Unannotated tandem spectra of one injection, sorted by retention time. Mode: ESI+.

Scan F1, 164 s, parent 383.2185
86.0950   22
104.0517   26
120.0793   36
130.0690   8
136.0797   10
147.1118   25
187.1436   11
188.1468   9
197.1241   9
214.1545   11
216.1403   14
219.1472   10
246.1802   10
251.1295   8
260.1036   16
381.2150   12
381.7156   11
383.2182   100

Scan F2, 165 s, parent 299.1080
107.0683   5
110.0680   4
120.0779   15
129.0999   14
132.0983   6
134.0986   8
176.0222   5
188.0643   5
193.0249   6
195.1108   7
203.1299   6
218.1238   6
223.1057   7
257.1601   5
275.2609   5
288.2028   7
297.0955   7
299.1077   100

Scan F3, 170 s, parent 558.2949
86.0950   13
104.0514   12
120.0801   10
136.0739   9
171.1118   14
187.1057   14
199.1034   12
202.0815   13
215.1369   100
216.1383   14
229.1513   54
243.1330   19
318.1737   8
330.1533   10
528.3151   12
556.2690   7
556.3297   37
558.2923   77

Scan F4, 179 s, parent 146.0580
100.1086   3
117.0566   5
118.0655   27
119.0702   3
122.9996   4
126.0197   3
130.0670   5
141.0126   3
146.0575   100

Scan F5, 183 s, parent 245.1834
79.0520   5
86.0945   100
87.0974   10
109.0586   5
132.0954   7
133.0230   5
158.0801   7
170.0936   5
173.1160   6
182.1507   7
187.7845   12
193.1323   6
202.9870   5
226.1802   6
227.0696   6
227.1698   7
243.0463   6
245.1825   73

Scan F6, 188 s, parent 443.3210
86.0957   100
116.0686   26
120.0795   48
129.0998   19
185.1634   74
199.1790   24
201.1187   20
213.1566   67
217.1522   27
227.1707   45
229.1513   17
231.1670   62
249.1209   34
277.1152   52
312.2214   20
326.2436   56
441.2950   20
443.3230   56

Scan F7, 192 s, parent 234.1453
141.0936   7
144.0437   9
161.0685   8
162.0522   64
163.0807   6
172.0765   8
186.0885   12
188.1000   10
189.1058   13
190.0472   19
201.0856   12
201.1106   62
202.1122   6
207.0022   6
216.1360   100
217.1399   8
220.1160   8
234.1453   81

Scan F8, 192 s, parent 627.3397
86.0949   44
132.0746   16
136.0708   24
173.1241   25
185.1618   23
187.1391   18
197.1289   29
200.1417   16
215.1312   21
229.1534   23
327.2451   17
480.2644   18
577.3003   42
624.3174   23
624.3588   19
625.2714   16
625.3179   23
627.3408   100

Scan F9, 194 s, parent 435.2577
86.0962   100
120.0788   49
121.0824   26
130.0642   26
136.0729   35
143.1140   39
171.1087   44
185.1617   28
201.1154   32
213.1588   52
229.1538   73
244.1638   26
263.1376   34
270.1735   26
302.1509   29
318.1820   26
433.2389   36
435.2555   48

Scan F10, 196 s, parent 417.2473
86.0950   88
120.0819   41
127.0848   53
132.1024   44
136.0740   21
141.1005   24
143.1136   48
159.0897   65
171.1103   30
199.1786   33
227.1701   25
258.1585   30
286.1541   74
385.2125   22
415.1536   25
415.2354   36
415.2836   49
417.2431   100

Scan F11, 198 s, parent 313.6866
86.0942   100
120.0778   35
131.0759   13
132.0988   14
143.1130   42
166.0600   15
167.0639   10
175.1221   10
176.9492   11
178.1311   15
211.1697   10
223.2644   10
234.1181   12
251.1439   37
290.6812   20
291.1855   25
297.1648   12
313.6868   31

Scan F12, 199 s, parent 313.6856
86.0973   100
120.0804   15
132.1052   30
146.1140   30
166.0628   34
180.9932   14
182.0596   17
197.1281   25
208.1402   14
229.1532   14
231.1687   15
234.1314   40
248.1363   23
251.1480   69
252.1495   23
257.1403   29
267.1441   15
283.1068   18

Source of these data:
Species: Mus musculus
Instrument: maXis
Preparation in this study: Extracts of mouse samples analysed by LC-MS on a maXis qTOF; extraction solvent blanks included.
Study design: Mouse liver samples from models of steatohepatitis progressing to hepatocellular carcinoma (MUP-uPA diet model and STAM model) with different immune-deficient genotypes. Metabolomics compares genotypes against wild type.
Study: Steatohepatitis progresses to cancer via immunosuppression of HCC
